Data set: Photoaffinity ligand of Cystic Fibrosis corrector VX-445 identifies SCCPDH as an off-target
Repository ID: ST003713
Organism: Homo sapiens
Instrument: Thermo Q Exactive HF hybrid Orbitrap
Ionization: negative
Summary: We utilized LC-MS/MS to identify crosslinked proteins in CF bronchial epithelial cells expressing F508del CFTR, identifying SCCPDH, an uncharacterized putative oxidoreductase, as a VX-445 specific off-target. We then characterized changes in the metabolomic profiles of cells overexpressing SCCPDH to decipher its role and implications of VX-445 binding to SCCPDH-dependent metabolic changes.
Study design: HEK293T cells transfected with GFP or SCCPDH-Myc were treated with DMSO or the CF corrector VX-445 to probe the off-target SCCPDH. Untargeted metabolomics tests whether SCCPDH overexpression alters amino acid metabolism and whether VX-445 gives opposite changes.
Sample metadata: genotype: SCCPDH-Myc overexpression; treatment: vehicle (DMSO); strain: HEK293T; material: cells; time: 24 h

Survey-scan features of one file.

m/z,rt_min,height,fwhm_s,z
1002.335,6.15,4.0e4,6,-
930.374,6.15,2.4e4,2,-
929.907,6.16,4.3e4,9,-
827.892,6.16,4.2e4,3,-
657.421,6.16,3.8e4,3,-
759.938,6.16,2.8e4,3,-
114.055,6.17,1.2e5,9,-
79.957,6.17,3.0e4,6,-
764.379,6.17,5.7e4,4,-
861.886,6.17,4.1e4,7,2
759.904,6.17,3.6e4,1,-
968.341,6.17,3.3e4,4,-
191.994,6.18,2.1e5,3,-
934.882,6.18,2.5e4,6,-
832.367,6.18,5.8e4,6,1
730.385,6.18,4.9e4,4,-
866.896,6.18,3.4e4,4,-
871.871,6.18,3.3e4,5,-
968.876,6.18,3.0e4,2,-
126.002,6.19,7.2e4,12,-
900.354,6.19,5.3e4,4,1
798.908,6.19,3.1e4,4,-
798.373,6.19,6.2e4,8,-
934.348,6.19,4.1e4,4,1
832.902,6.19,2.7e4,4,-
125.010,6.20,3.8e4,7,-
696.391,6.20,3.6e4,5,-
79.957,6.20,3.0e4,4,-
531.932,6.20,7.7e4,11,-
599.920,6.20,6.7e4,5,-
735.896,6.20,5.5e4,5,1
803.884,6.20,4.7e4,5,1
939.859,6.20,2.6e4,4,-
1007.846,6.20,2.4e4,3,-
152.119,6.21,6.1e4,6,-
667.908,6.21,6.6e4,5,1
215.159,6.22,1.7e5,6,-
107.025,6.22,5.2e4,97,-
283.001,6.22,2.3e4,66,-
395.957,6.23,8.7e4,12,-
463.944,6.23,8.2e4,11,-
555.098,6.23,3.4e4,3,-
623.085,6.23,2.8e4,3,-
487.110,6.24,3.3e4,4,-
419.122,6.24,2.8e4,5,-
132.867,6.25,5.1e4,2,-
163.061,6.26,4.0e4,7,-
228.080,6.27,3.3e4,7,-
96.969,6.27,3.1e4,5,-
157.011,6.28,2.9e4,20,-
208.072,6.28,2.8e4,12,-
84.009,6.28,2.5e4,28,-
182.074,6.28,2.1e5,4,1
271.104,6.28,7.8e4,6,-
295.065,6.28,5.5e4,7,-
219.045,6.29,5.6e4,2,-
244.067,6.30,3.3e4,6,-
394.891,6.30,3.0e4,37,-
217.048,6.30,2.1e5,6,1
102.957,6.32,3.4e4,38,-
134.864,6.32,5.6e4,10,-
134.865,6.33,3.6e4,10,-
136.862,6.34,2.6e4,9,-
116.928,6.34,1.7e5,11,-
132.867,6.34,1.0e5,6,-
132.867,6.36,9.4e4,4,-
469.781,6.37,2.3e4,43,-
190.928,6.38,6.5e4,40,-
120.012,6.46,2.5e4,7,-
242.052,6.48,7.0e4,8,-
71.014,6.48,5.5e4,8,-
293.049,6.48,4.8e4,9,-
164.956,6.48,2.4e4,38,-
217.030,6.48,9.4e4,8,-
269.088,6.48,6.3e4,8,-
119.034,6.49,6.0e4,8,-
161.045,6.49,5.3e4,8,-
192.928,6.49,2.9e4,40,-
101.024,6.50,4.1e4,9,-
143.034,6.50,3.5e4,7,-
514.673,6.58,6.9e4,6,2
541.129,6.60,3.0e4,7,2
129.975,6.62,4.3e4,40,-
96.970,6.63,5.8e4,41,-
211.001,6.64,7.2e4,7,-
235.926,6.68,1.3e5,49,-
261.073,6.68,3.1e4,4,-
185.022,6.71,2.9e4,6,-
144.923,6.72,9.7e4,33,-
100.933,6.74,2.3e5,18,-
245.043,6.75,3.0e4,7,-
116.928,6.78,2.1e5,20,-
207.931,6.79,2.4e4,43,-
115.920,6.81,1.1e5,28,-
134.894,6.81,2.5e4,16,-
118.923,6.82,2.7e4,23,-
303.083,6.83,1.2e5,4,1
325.065,6.83,4.3e4,4,1
285.073,6.83,2.5e4,4,-
299.098,6.83,2.5e4,6,-
146.965,6.87,5.8e4,20,-
302.099,6.87,2.3e4,5,-
266.037,6.90,2.8e4,3,-
198.049,6.90,2.0e5,6,1
215.039,6.90,4.4e4,3,-
351.101,6.91,4.0e4,3,-
229.987,6.91,2.3e4,9,-
106.040,6.92,4.1e4,3,-
173.926,6.93,7.5e4,5,-
436.165,6.93,3.7e4,3,-
100.933,6.94,2.4e5,8,-
99.926,6.94,7.3e4,27,-
171.946,6.94,1.0e5,7,-
314.043,6.94,2.6e4,6,-
545.253,6.95,3.8e4,6,1
676.323,6.95,2.9e4,6,-
261.064,6.95,3.2e4,7,-
654.341,6.96,6.9e4,5,1
99.926,6.96,7.2e4,6,-
78.959,6.96,5.2e4,7,-
101.933,6.96,3.3e4,29,-
700.347,6.97,2.3e4,5,-
392.201,6.97,7.5e4,6,1
785.412,6.97,4.4e4,5,-
523.271,6.97,3.9e4,6,1
133.013,6.97,1.0e5,2,-
131.058,6.97,3.5e4,7,-
261.132,6.98,1.7e5,6,1
226.083,6.98,9.4e4,5,1
188.998,6.99,2.4e4,81,-
207.937,6.99,2.5e4,4,-
112.051,7.00,1.7e5,9,-
105.019,7.01,6.0e4,7,-
130.058,7.01,2.6e4,5,-
124.007,7.01,5.6e4,4,-
766.334,7.01,2.3e4,3,-
291.007,7.01,4.2e4,16,-
134.864,7.01,3.9e4,5,-
308.998,7.01,2.9e4,40,-
147.029,7.01,2.5e4,4,-
504.194,7.01,2.3e4,3,-
635.264,7.02,4.8e4,3,1
185.006,7.02,4.8e4,7,-
274.974,7.02,3.5e4,4,-
390.870,7.02,2.8e4,7,-
134.865,7.02,2.6e4,5,-
433.012,7.02,2.5e4,13,-
132.867,7.02,6.9e4,5,-
92.996,7.03,9.7e4,11,-
242.055,7.03,6.7e4,4,-
241.010,7.03,4.2e4,7,-
115.003,7.03,3.5e4,6,-
355.020,7.03,3.0e4,13,-
368.161,7.03,2.7e4,3,-
138.970,7.03,2.5e4,6,-
526.176,7.03,2.5e4,4,-
289.068,7.03,2.4e4,4,-
180.989,7.03,2.3e4,12,-
373.124,7.03,5.0e4,3,-
299.016,7.03,2.7e4,8,-
399.010,7.03,2.5e4,8,-
130.050,7.04,2.6e5,2,1
235.003,7.04,6.4e4,7,-
220.988,7.04,4.8e4,7,-
176.998,7.04,3.6e4,9,-
134.894,7.04,3.1e4,5,-
187.941,7.05,2.1e5,7,-
232.932,7.05,1.0e5,6,1
188.981,7.05,5.2e4,8,-
485.117,7.05,5.0e4,3,-
252.994,7.05,3.7e4,8,-
265.929,7.05,2.7e4,6,-
128.035,7.05,2.5e4,8,-
349.084,7.05,2.4e5,4,1
202.997,7.05,9.4e4,7,-
264.037,7.05,8.8e4,5,-
191.019,7.05,4.6e4,5,-
597.110,7.05,4.6e4,3,-
349.013,7.05,3.3e4,8,-
611.224,7.05,3.0e4,3,-
186.934,7.05,2.7e4,6,-
276.991,7.05,2.6e4,21,-
376.029,7.05,2.5e4,4,-
173.980,7.05,2.5e4,3,-
153.000,7.05,2.3e4,6,-
217.013,7.06,3.5e4,7,-
367.004,7.06,2.9e4,7,-
334.998,7.06,2.4e4,7,-
287.052,7.06,1.6e5,5,-
285.000,7.06,4.3e4,7,-
130.992,7.06,3.9e4,12,-
211.910,7.06,2.8e4,5,-
449.007,7.06,2.4e4,8,-
466.040,7.06,2.4e4,2,-
381.019,7.06,2.4e4,9,-
251.913,7.07,7.2e4,5,-
190.951,7.07,6.5e4,4,-
267.010,7.07,4.4e4,7,-
229.937,7.07,4.1e4,6,-
317.007,7.07,3.4e4,8,-
472.064,7.07,2.4e4,3,-
249.019,7.07,2.3e4,7,-
302.052,7.07,8.5e4,6,-
360.072,7.07,3.6e4,6,-
497.173,7.07,2.5e4,4,-
334.971,7.08,6.2e4,3,-
138.984,7.08,6.2e4,6,-
196.894,7.08,4.2e4,5,-
483.059,7.08,3.0e4,4,-
305.079,7.08,2.6e4,6,-
193.907,7.08,1.2e5,4,-
178.884,7.08,1.0e5,4,-
371.066,7.08,6.9e4,4,1
305.900,7.08,2.3e4,4,-
210.910,7.08,2.5e5,5,-
356.952,7.08,8.4e4,4,-
244.960,7.09,1.8e5,6,-
468.945,7.09,5.0e4,3,-
208.962,7.09,2.5e4,5,-
378.934,7.09,5.1e4,5,-
490.927,7.10,3.2e4,4,-
312.947,7.11,3.0e4,6,-
178.972,7.12,7.7e4,9,-
217.119,7.13,3.1e4,5,-
230.944,7.14,2.4e4,9,-
434.215,7.19,3.0e4,6,1
171.946,7.22,2.8e4,6,-
127.051,7.23,7.8e4,5,1
91.030,7.25,2.5e4,18,-
374.094,7.27,5.2e4,5,1
171.077,7.27,2.3e4,6,-
192.033,7.28,4.9e4,7,-
430.157,7.28,8.6e4,4,1
252.025,7.28,6.1e4,8,-
347.075,7.29,3.5e4,6,-
176.009,7.29,6.0e4,10,-
231.098,7.29,1.3e5,5,1
146.965,7.29,5.7e4,15,-
215.103,7.29,4.6e4,5,-
351.009,7.29,3.0e4,14,-
100.933,7.30,2.1e5,10,-
323.013,7.30,3.5e4,14,-
217.013,7.30,2.6e4,13,-
275.065,7.30,2.3e4,7,-
203.028,7.30,1.8e5,8,-
273.017,7.30,3.3e4,12,-
216.028,7.30,3.3e4,8,-
412.087,7.30,2.9e4,6,-
401.005,7.30,2.5e4,16,-
327.079,7.31,8.4e4,8,-
260.094,7.31,7.1e4,7,-
159.077,7.31,4.5e4,5,-
259.982,7.31,3.5e4,5,-
209.004,7.31,3.4e4,14,-
200.973,7.32,7.9e4,10,-
72.009,7.32,5.0e4,6,-
410.087,7.32,4.4e4,6,-
240.021,7.32,4.2e4,5,-
550.120,7.32,2.4e4,4,-
302.021,7.32,6.2e4,6,-
409.079,7.32,4.5e4,5,-
332.032,7.32,3.8e4,4,-
341.004,7.32,3.2e4,18,-
325.997,7.32,2.7e4,6,-
391.001,7.32,2.3e4,13,-
304.079,7.33,8.4e4,4,-
245.095,7.33,5.2e4,4,-
267.010,7.33,3.4e4,13,-
304.984,7.33,3.2e4,5,-
252.994,7.33,2.7e4,15,-
262.973,7.33,2.6e4,8,-
290.021,7.33,2.1e5,6,-
378.037,7.33,9.5e4,5,1
237.109,7.33,7.4e4,4,-
400.131,7.33,6.5e4,6,-
238.010,7.33,5.7e4,9,-
259.979,7.33,5.6e4,6,-
230.043,7.33,3.3e4,6,-
337.034,7.33,3.3e4,7,-
468.119,7.33,3.1e4,8,-
114.933,7.33,2.9e4,13,-
333.018,7.33,2.4e4,15,-
160.061,7.33,1.9e5,1,-
96.970,7.33,1.4e5,9,-
144.991,7.33,4.2e4,12,-
94.995,7.33,3.7e4,24,-
327.005,7.33,3.2e4,9,-
256.985,7.33,3.2e4,8,-
177.033,7.33,2.4e4,6,-
173.093,7.34,1.9e5,5,1
202.997,7.34,8.9e4,14,-
185.006,7.34,4.1e4,13,-
285.001,7.34,3.2e4,7,-
349.013,7.34,2.7e4,15,-
218.988,7.34,2.3e4,25,-
235.003,7.34,4.1e4,14,-
373.010,7.34,3.6e4,16,-
226.995,7.34,3.5e4,14,-
207.947,7.34,2.4e4,6,-
217.976,7.35,3.6e4,11,-
152.996,7.35,3.0e4,14,-
128.996,7.35,2.7e4,14,-
149.045,7.35,2.7e4,6,-
319.002,7.35,2.5e4,19,-
160.061,7.35,2.4e5,1,-
904.469,7.36,3.9e4,6,-
194.988,7.36,2.5e4,16,-
299.016,7.36,2.4e4,14,-
203.103,7.36,5.1e4,6,-
358.136,7.37,2.0e5,5,-
903.967,7.37,6.5e4,7,-
455.014,7.37,2.3e4,7,-
334.998,7.37,2.3e4,17,-
239.077,7.37,5.3e4,6,-
903.466,7.38,6.8e4,6,-
359.139,7.38,2.8e4,4,-
275.054,7.39,2.1e5,5,-
302.073,7.39,1.0e5,5,-
160.061,7.40,2.1e5,2,-
186.038,7.40,1.7e5,13,-
431.016,7.40,2.3e4,14,-
96.969,7.41,1.2e5,2,-
92.996,7.41,8.9e4,10,-
277.051,7.41,7.0e4,5,-
105.019,7.41,3.7e4,12,-
243.098,7.42,1.3e5,4,1
260.958,7.42,8.4e4,4,-
115.003,7.42,6.0e4,11,-
170.990,7.42,2.5e5,13,-
135.029,7.42,2.2e5,11,1
216.087,7.42,5.1e4,6,-
232.932,7.43,6.8e4,12,-
112.040,7.43,7.6e4,5,-
191.019,7.43,3.5e4,12,-
219.955,7.43,3.2e4,7,-
390.870,7.43,2.4e4,14,-
187.941,7.43,1.3e5,13,-
188.981,7.43,2.9e4,16,-
127.000,7.43,2.4e4,13,-
190.017,7.44,7.8e4,5,-
229.937,7.44,3.0e4,12,-
220.988,7.44,2.8e4,14,-
194.905,7.44,2.5e4,15,-
153.000,7.44,2.4e4,12,-
138.984,7.44,1.2e5,4,-
317.007,7.44,3.0e4,13,-
343.048,7.45,3.7e4,8,-
321.049,7.45,8.1e4,6,-
410.032,7.46,5.4e4,8,-
374.094,7.46,2.9e4,5,-
347.075,7.46,2.7e4,5,-
448.006,7.46,2.3e4,6,-
138.984,7.47,1.1e5,7,-
134.894,7.47,3.4e4,7,-
110.024,7.47,4.3e4,7,-
364.026,7.47,3.2e4,7,-
240.051,7.47,7.5e4,6,1
419.988,7.49,4.6e4,6,-
372.974,7.50,2.8e4,9,-
663.115,7.50,2.9e4,6,-
194.012,7.52,3.5e4,5,-
440.021,7.52,2.5e4,11,-
91.030,7.54,2.7e4,11,-
290.088,7.54,4.7e4,6,1
116.928,7.56,2.1e5,4,-
211.001,7.57,3.4e4,5,-
106.041,7.61,4.0e4,8,-
229.083,7.61,3.3e4,5,-
116.928,7.61,2.3e5,8,-
146.965,7.66,4.2e4,8,-
174.955,7.68,8.1e4,22,-
134.864,7.69,2.6e4,12,-
91.030,7.69,2.4e4,6,-
455.102,7.70,8.6e4,4,-
341.109,7.71,1.5e5,5,1
404.105,7.72,2.3e5,4,1
377.086,7.72,1.9e5,4,1
459.045,7.72,3.8e4,4,-
439.086,7.72,3.6e4,5,-
213.049,7.73,1.1e5,3,1
265.021,7.73,3.0e4,3,-
555.166,7.73,2.6e4,3,1
230.039,7.73,2.6e4,3,-
313.113,7.74,1.1e5,3,1
138.984,7.74,1.1e5,2,-
331.995,7.74,3.9e4,3,-
135.029,7.75,1.3e5,3,1
291.131,7.75,4.0e4,3,-
164.038,7.75,2.9e4,5,-
336.079,7.76,4.6e4,2,-
314.097,7.76,1.4e5,3,1
109.040,7.76,4.2e4,17,-
510.144,7.76,2.7e4,2,-
346.034,7.77,4.1e4,4,-
232.932,7.78,2.8e4,19,-
348.035,7.78,2.3e4,3,-
146.041,7.79,9.6e4,2,-
115.003,7.79,4.9e4,16,-
94.995,7.79,4.6e4,6,-
146.037,7.79,3.3e4,3,-
